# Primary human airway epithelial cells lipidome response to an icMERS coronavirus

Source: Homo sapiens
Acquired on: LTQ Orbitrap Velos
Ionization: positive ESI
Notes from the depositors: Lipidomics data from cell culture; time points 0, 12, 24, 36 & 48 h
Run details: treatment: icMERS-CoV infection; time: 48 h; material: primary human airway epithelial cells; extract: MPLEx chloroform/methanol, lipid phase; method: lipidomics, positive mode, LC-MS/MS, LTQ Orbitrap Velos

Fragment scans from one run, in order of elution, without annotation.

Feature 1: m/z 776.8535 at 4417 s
FAINT (0-15%) at m/z 758.372 716.788 520.640 301.313 296.329 184.075.
MODERATE (15-50%) at m/z 272.283.
INTENSE (50-100%) at m/z 759.961 759.011 300.335.

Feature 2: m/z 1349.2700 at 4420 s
FAINT (0-15%) at m/z 1332.507 1294.915 1247.565 790.810 771.824 760.761 759.684.
MODERATE (15-50%) at m/z 1330.895 1313.727 1289.937 788.939 787.892 786.823 762.704 746.563 743.722 742.652 738.807 734.851.
INTENSE (50-100%) at m/z 1331.630 744.838 736.820.

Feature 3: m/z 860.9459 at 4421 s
FAINT (0-15%) at m/z 842.316 830.486 826.068 800.947 675.755 650.908 606.876 604.814 603.731 592.737 591.807 589.719 578.875 577.714 576.745 575.690 561.556 552.332 520.733 370.391.
INTENSE (50-100%) at m/z 844.026 843.112.

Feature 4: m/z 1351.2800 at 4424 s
FAINT (0-15%) at m/z 1304.379 1290.865 1193.841 1173.304 1087.303 1061.007 1012.941 792.783 790.870 790.000 771.808 745.709 738.884 737.874 613.597 406.446.
MODERATE (15-50%) at m/z 1343.089 1316.259 778.879 736.659.
INTENSE (50-100%) at m/z 1333.588 764.826.

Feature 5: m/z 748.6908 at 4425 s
FAINT (0-15%) at m/z 744.793 730.809 638.695 637.353 572.126 454.403 356.391 300.321 272.292 204.002 186.076 185.075 174.210 124.999 112.076 109.100 97.101 95.085.
INTENSE (50-100%) at m/z 184.072.

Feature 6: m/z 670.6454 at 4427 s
FAINT (0-15%) at m/z 654.532 640.753 635.615 634.690 614.573 612.140 611.148 596.792 541.133 539.752 530.561 525.886 515.490 482.414 341.153 340.107.
MODERATE (15-50%) at m/z 653.621 610.376 552.801 414.406.
INTENSE (50-100%) at m/z 652.648 553.773.

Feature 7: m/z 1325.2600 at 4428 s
FAINT (0-15%) at m/z 1319.395 1295.355 1289.158 1280.502 1272.579 1265.474 1073.233 803.201 792.724 740.056 720.698 714.765 694.915 592.903 545.473.
MODERATE (15-50%) at m/z 1307.632 1306.986 738.852 736.742 722.844 593.990.
INTENSE (50-100%) at m/z 764.824.

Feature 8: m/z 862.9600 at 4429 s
FAINT (0-15%) at m/z 844.923 774.830 746.801 732.787 726.782 704.761 665.743 577.516 563.500 536.267 534.596 408.456 338.379 282.315 242.041 208.814 184.072 177.873 171.112 112.131 97.101.
INTENSE (50-100%) at m/z 862.956.

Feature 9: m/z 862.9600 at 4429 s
FAINT (0-15%) at m/z 802.922 775.023 732.953 690.772 617.779 606.753 603.703 591.593 590.759 589.663 578.697 575.713 549.611 534.716 372.410 370.390 356.430.
MODERATE (15-50%) at m/z 844.120 577.576 563.618.
INTENSE (50-100%) at m/z 845.985 845.012.

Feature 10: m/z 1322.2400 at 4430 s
FAINT (0-15%) at m/z 1263.696 1137.001 1066.031 1057.111 1041.128 1022.140 1002.220 936.597 743.846 737.814 717.844 708.636.
MODERATE (15-50%) at m/z 1305.574 1292.135 1286.616 1264.510 1262.266 1082.051 761.875 736.804 735.719.
INTENSE (50-100%) at m/z 1304.592.

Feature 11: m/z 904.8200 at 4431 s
FAINT (0-15%) at m/z 887.191 631.669 606.690 579.638 577.629.
MODERATE (15-50%) at m/z 887.959 604.697 603.640.
INTENSE (50-100%) at m/z 605.662.

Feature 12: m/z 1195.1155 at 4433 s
FAINT (0-15%) at m/z 1168.508 1160.232 1152.108 1138.084 1136.126 1134.297 1097.210 1062.983 930.168 916.163 871.992 785.497 750.900 725.078 666.562 562.701 505.604 253.131.
MODERATE (15-50%) at m/z 913.915 889.991.
INTENSE (50-100%) at m/z 1179.310 1178.331.

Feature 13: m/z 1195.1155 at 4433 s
FAINT (0-15%) at m/z 1135.404 1081.327 1075.410 986.159 968.317 912.953 841.678 817.890 749.862 681.828 656.718 603.784 590.682 477.405 452.357 405.431 395.275.
MODERATE (15-50%) at m/z 939.127 938.284 785.382.
INTENSE (50-100%) at m/z 1178.347 1177.452.

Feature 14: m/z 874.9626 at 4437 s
FAINT (0-15%) at m/z 858.861 856.360 840.027 815.070 689.770 629.699 618.915 605.741 604.649 590.825 576.682 551.635 550.679 549.577 534.724.
MODERATE (15-50%) at m/z 857.123 601.702 577.705.
INTENSE (50-100%) at m/z 857.998 603.729 575.613.

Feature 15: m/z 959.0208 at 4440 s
FAINT (0-15%) at m/z 940.325 906.160 899.139 885.110 687.714 685.780 675.851 661.702 658.617 657.699 633.721 632.714 607.708 605.716 577.513 575.549.
MODERATE (15-50%) at m/z 941.171 631.664 603.646.
INTENSE (50-100%) at m/z 942.061 924.049 659.717.

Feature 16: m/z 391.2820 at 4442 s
FAINT (0-15%) at m/z 373.328 278.096 260.012 71.069.
MODERATE (15-50%) at m/z 261.029 166.963 113.048.
INTENSE (50-100%) at m/z 279.150 148.969.

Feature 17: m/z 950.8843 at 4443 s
FAINT (0-15%) at m/z 918.981 915.280 894.092 890.726 852.734 832.772 820.031 705.786 691.765 669.709 663.776 649.803 629.627 627.692 609.802 580.761 551.582 537.509.
MODERATE (15-50%) at m/z 933.999 932.906 677.799.
INTENSE (50-100%) at m/z 651.685.

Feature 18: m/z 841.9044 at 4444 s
FAINT (0-15%) at m/z 815.127 786.036 781.830 772.042 757.957 730.035 715.882 701.858 673.800 659.793 645.758 617.836 603.771 589.660 575.596 561.702 519.635 379.459.
MODERATE (15-50%) at m/z 824.816 687.797 183.979.
INTENSE (50-100%) at m/z 823.947.

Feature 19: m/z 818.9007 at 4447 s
FAINT (0-15%) at m/z 772.988 633.730 590.794 562.712 506.705 184.063.
INTENSE (50-100%) at m/z 801.980 800.974.

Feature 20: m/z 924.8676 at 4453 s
FAINT (0-15%) at m/z 909.004 902.140 889.907 886.139 881.108 866.933 864.939 808.141 672.635 671.106 653.644 642.808 640.783 627.415 535.539.
MODERATE (15-50%) at m/z 906.312 651.706 625.647 603.642 601.576.
INTENSE (50-100%) at m/z 907.943 907.057.

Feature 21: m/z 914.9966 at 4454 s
FAINT (0-15%) at m/z 882.983 879.148 873.298 872.570 865.064 859.246 857.074 855.897 854.865 841.064 646.742 632.617 631.769 630.767 629.716 615.671 592.741 591.703 589.700.
MODERATE (15-50%) at m/z 880.083.
INTENSE (50-100%) at m/z 898.053 897.093.

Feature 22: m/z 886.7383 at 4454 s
FAINT (0-15%) at m/z 855.061 850.987 828.901 826.848 648.843 632.803 630.256 618.733 603.678 601.639 590.729 589.654 587.553 562.839 550.699.
MODERATE (15-50%) at m/z 870.015 868.357 852.110 789.046 604.555 340.349.
INTENSE (50-100%) at m/z 869.023.

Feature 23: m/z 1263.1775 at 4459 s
FAINT (0-15%) at m/z 1257.188 1247.304 1233.242 1164.273 1141.313 1078.767 1036.023 1008.908 960.222 858.064 781.923 767.822 749.796 681.729 605.701 557.525 551.803 543.522 477.536.
MODERATE (15-50%) at m/z 701.709.
INTENSE (50-100%) at m/z 1246.328 1245.495.

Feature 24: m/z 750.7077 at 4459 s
MODERATE (15-50%) at m/z 301.282.
INTENSE (50-100%) at m/z 682.393 638.905 497.097 427.769 409.969 219.977 186.209 184.071 123.980 115.900 108.017 107.126 106.904 95.085.

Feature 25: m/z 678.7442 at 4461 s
FAINT (0-15%) at m/z 634.789 622.799 618.659 590.802 548.698 339.357 310.375 282.323.
MODERATE (15-50%) at m/z 661.610 660.713 356.409 340.385 338.390 300.297.
INTENSE (50-100%) at m/z 272.273.

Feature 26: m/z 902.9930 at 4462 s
FAINT (0-15%) at m/z 884.245 629.634 605.663 601.649 577.637 575.692.
MODERATE (15-50%) at m/z 885.491.
INTENSE (50-100%) at m/z 886.139 603.623.

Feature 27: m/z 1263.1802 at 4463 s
FAINT (0-15%) at m/z 1249.349 1234.751 1229.286 1206.299 1178.299 1165.194 1105.149 1066.252 1053.530 1041.222 956.110 814.949 804.064 749.815 718.870 559.915 551.836 545.681 337.311 303.342.
MODERATE (15-50%) at m/z 1247.406.
INTENSE (50-100%) at m/z 1248.416.

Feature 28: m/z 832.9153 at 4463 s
FAINT (0-15%) at m/z 768.621 680.618 572.525 530.999 526.382 522.051 486.693 471.234 329.083 302.299 300.322 296.329 226.940 205.027 185.076 124.999 108.035 97.101.
INTENSE (50-100%) at m/z 832.921 184.072.

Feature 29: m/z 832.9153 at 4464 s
FAINT (0-15%) at m/z 790.959 787.067 774.737 773.705 772.983 732.675 680.990 603.702 594.707 578.024 564.805 552.819 549.466 465.536 340.865 325.233 300.364.
MODERATE (15-50%) at m/z 356.292 355.127 184.114.
INTENSE (50-100%) at m/z 815.976 815.035.

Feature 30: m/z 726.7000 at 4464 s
FAINT (0-15%) at m/z 595.653 581.640 390.276 364.258 339.288 118.122 109.100 95.085.
MODERATE (15-50%) at m/z 608.666 363.287 337.271.
INTENSE (50-100%) at m/z 609.670.

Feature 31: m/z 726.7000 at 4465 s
FAINT (0-15%) at m/z 709.689 691.759 691.011 668.507 667.551 666.719 628.792 610.970 595.795 581.769 388.332 370.436 363.189 359.398 337.354.
MODERATE (15-50%) at m/z 708.604 608.739 390.367 364.256.
INTENSE (50-100%) at m/z 609.761.

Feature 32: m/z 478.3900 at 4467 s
FAINT (0-15%) at m/z 478.389 437.864 418.853 359.840 337.270 304.902 263.900 167.992 123.116 109.101 103.130 102.127.
MODERATE (15-50%) at m/z 360.837 322.913.
INTENSE (50-100%) at m/z 419.850.

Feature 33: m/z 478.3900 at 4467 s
FAINT (0-15%) at m/z 469.458 448.282 443.434 442.445 437.278 436.385 435.393 434.494 433.503 432.375 421.289 420.125 419.099 415.278 404.369 403.383 391.253 360.890 337.383.
MODERATE (15-50%) at m/z 461.398 418.164.
INTENSE (50-100%) at m/z 460.300.

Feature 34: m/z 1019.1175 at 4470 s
FAINT (0-15%) at m/z 1002.111 991.278 984.277 983.117 964.187 959.022 774.028 719.862 691.778 689.900 661.889 633.740 620.875 607.781 579.644 577.671 551.578 523.586.
MODERATE (15-50%) at m/z 745.964 717.847 605.682.
INTENSE (50-100%) at m/z 1001.234.

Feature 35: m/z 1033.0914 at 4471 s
FAINT (0-15%) at m/z 1027.046 1019.901 1003.485 998.120 983.904 976.996 968.292 960.799 959.673 914.849 906.337 883.118 778.726 759.807 695.683 668.729 605.952.
MODERATE (15-50%) at m/z 1016.151 999.927 973.108 711.732.
INTENSE (50-100%) at m/z 1015.277.

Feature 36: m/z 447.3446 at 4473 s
FAINT (0-15%) at m/z 431.263 429.385 387.333 287.236 149.034 99.112.
MODERATE (15-50%) at m/z 307.184 85.109.
INTENSE (50-100%) at m/z 289.114 141.095.

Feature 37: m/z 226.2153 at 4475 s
FAINT (0-15%) at m/z 209.168 198.210 184.212 168.116 150.150 126.949 124.150 122.131.
MODERATE (15-50%) at m/z 208.158 166.087 141.171 100.114.
INTENSE (50-100%) at m/z 167.184.

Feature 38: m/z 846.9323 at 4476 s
FAINT (0-15%) at m/z 661.735 591.768 577.662.
MODERATE (15-50%) at m/z 590.783 575.637 547.664 534.733.
INTENSE (50-100%) at m/z 830.044 829.051.

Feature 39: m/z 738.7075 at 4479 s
FAINT (0-15%) at m/z 706.419 704.894 703.681 702.863 695.717 679.527 677.852 665.079 650.700 606.814 495.401 482.512 390.332.
MODERATE (15-50%) at m/z 721.775 680.701 678.631 607.742.
INTENSE (50-100%) at m/z 720.746.

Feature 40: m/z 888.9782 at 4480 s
FAINT (0-15%) at m/z 872.937 857.207 854.122 845.111 843.052 830.682 829.859 829.002 633.974 632.798 617.747 615.740 604.674 591.689 590.766 577.750 576.798 566.714.
MODERATE (15-50%) at m/z 603.544 589.682.
INTENSE (50-100%) at m/z 872.119 871.048.

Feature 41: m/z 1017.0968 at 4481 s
FAINT (0-15%) at m/z 1002.810 1000.820 973.858 963.602 961.043 957.924 954.352 941.325 890.090 859.008 760.797 716.875 715.928 689.606 632.416 605.693 604.720 603.723.
MODERATE (15-50%) at m/z 982.273 717.798.
INTENSE (50-100%) at m/z 1000.129 999.176.

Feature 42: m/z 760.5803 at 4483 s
FAINT (0-15%) at m/z 743.752 742.857 741.973 534.641 506.704 505.246 504.560 492.691 281.166.
INTENSE (50-100%) at m/z 184.019.

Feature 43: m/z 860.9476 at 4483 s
FAINT (0-15%) at m/z 851.841 842.960 743.139 561.766 471.951 367.241 356.385 331.392 300.321 222.958 185.075 111.116.
MODERATE (15-50%) at m/z 184.072.
INTENSE (50-100%) at m/z 860.950.

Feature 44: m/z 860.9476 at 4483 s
FAINT (0-15%) at m/z 825.952 824.836 815.106 800.895 675.605 618.883 604.723 589.625 580.790 579.836 576.872 561.685 536.689 505.671 356.416.
MODERATE (15-50%) at m/z 842.957.
INTENSE (50-100%) at m/z 844.011.

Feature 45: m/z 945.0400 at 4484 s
FAINT (0-15%) at m/z 927.429 645.574 608.209 484.936 362.733 338.386 203.137 201.017 184.070 143.814 125.131 111.116 109.100 106.904.
MODERATE (15-50%) at m/z 97.100.
INTENSE (50-100%) at m/z 945.038.

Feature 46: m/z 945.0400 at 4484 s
FAINT (0-15%) at m/z 936.203 926.555 910.010 909.130 887.163 886.021 885.093 645.725 643.706 603.747 589.629 370.409 356.353.
MODERATE (15-50%) at m/z 927.337.
INTENSE (50-100%) at m/z 928.106.

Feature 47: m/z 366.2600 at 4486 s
FAINT (0-15%) at m/z 339.146 338.379 331.245 323.366 322.385 321.371 309.144 308.236 307.068 305.290 304.287 292.290 282.243 278.267 254.104 239.280 238.275 100.105.
MODERATE (15-50%) at m/z 349.262 324.198 306.211.
INTENSE (50-100%) at m/z 348.285.

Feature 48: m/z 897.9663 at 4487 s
FAINT (0-15%) at m/z 842.085 828.109 814.074 800.014 785.857 757.956 743.932 729.971 715.873 687.817 673.886 645.792 631.868 617.743 603.789 589.743 561.732 547.679 533.581.
MODERATE (15-50%) at m/z 880.965 871.144.
INTENSE (50-100%) at m/z 880.007.

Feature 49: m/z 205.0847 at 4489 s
MODERATE (15-50%) at m/z 182.961.
INTENSE (50-100%) at m/z 195.830 192.021 187.111 153.040 149.132 135.116 128.105 124.956 121.100 112.888 104.048.

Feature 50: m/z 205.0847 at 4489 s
FAINT (0-15%) at m/z 163.098 158.000 145.131 135.963 135.048 130.160 127.097 109.122 99.997.
MODERATE (15-50%) at m/z 188.149 187.172.
INTENSE (50-100%) at m/z 149.044.

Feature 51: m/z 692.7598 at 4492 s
FAINT (0-15%) at m/z 675.820 604.868 412.501 356.385 329.203 300.317 286.301 282.282.
MODERATE (15-50%) at m/z 674.775 538.669 454.544 370.400.
INTENSE (50-100%) at m/z 328.360.

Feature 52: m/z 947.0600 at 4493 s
FAINT (0-15%) at m/z 928.433 913.263 912.078 911.147 904.809 889.035 887.749 886.749 884.072 738.753 675.722 659.850 647.774 624.912 620.702 619.742 606.869 604.954 603.608 371.448.
MODERATE (15-50%) at m/z 929.256.
INTENSE (50-100%) at m/z 930.155.

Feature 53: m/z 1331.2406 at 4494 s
FAINT (0-15%) at m/z 1313.707 1298.070 1259.465 1233.991 1233.203 1151.566 1091.137 1029.309 955.058 869.793 864.782 850.900 835.035 612.509 587.661 558.581 533.569 517.737 409.483.
MODERATE (15-50%) at m/z 1314.788 742.788.
INTENSE (50-100%) at m/z 1315.514.

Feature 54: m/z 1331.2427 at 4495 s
FAINT (0-15%) at m/z 1313.511 1299.423 1218.215 1216.349 1168.786 1122.329 1028.228 960.744 954.103 817.983 789.881 749.938 742.928 725.685 667.830 666.942 664.926 557.645 551.715 409.681.
MODERATE (15-50%) at m/z 665.873.
INTENSE (50-100%) at m/z 1314.420.

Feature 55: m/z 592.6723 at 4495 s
FAINT (0-15%) at m/z 592.948 592.903 592.862 592.510 592.469 592.425 592.384 592.296.
MODERATE (15-50%) at m/z 591.661.
INTENSE (50-100%) at m/z 592.672.

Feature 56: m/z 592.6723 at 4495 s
INTENSE (50-100%) at m/z 574.737.

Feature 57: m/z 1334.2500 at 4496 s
FAINT (0-15%) at m/z 1318.164 1315.478 1304.511 1298.538 1288.109 1276.461 1275.372 1274.508 1273.576 1261.265 1246.525 1167.405 1107.566 1097.443 837.099 834.891 688.742 491.332 479.575 340.390.
MODERATE (15-50%) at m/z 1316.519.
INTENSE (50-100%) at m/z 1317.488.

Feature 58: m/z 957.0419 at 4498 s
FAINT (0-15%) at m/z 941.166 921.184 915.220 907.263 899.032 896.861 859.224 683.798 673.721 659.759 656.866 655.817 633.781 631.763 629.661 605.755 603.605 601.692.
MODERATE (15-50%) at m/z 939.082 922.169 657.796.
INTENSE (50-100%) at m/z 940.105.

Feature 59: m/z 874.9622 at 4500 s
FAINT (0-15%) at m/z 840.042 814.952 689.916 629.657 619.893 618.970 605.693 604.661 590.770 573.734 562.782 551.678 549.700.
MODERATE (15-50%) at m/z 857.072 601.672 577.714.
INTENSE (50-100%) at m/z 858.035 603.674 575.633.

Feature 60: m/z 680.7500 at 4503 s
FAINT (0-15%) at m/z 661.736 353.398 352.390 339.379 338.376.
MODERATE (15-50%) at m/z 680.758 358.393 356.386.
INTENSE (50-100%) at m/z 357.390.
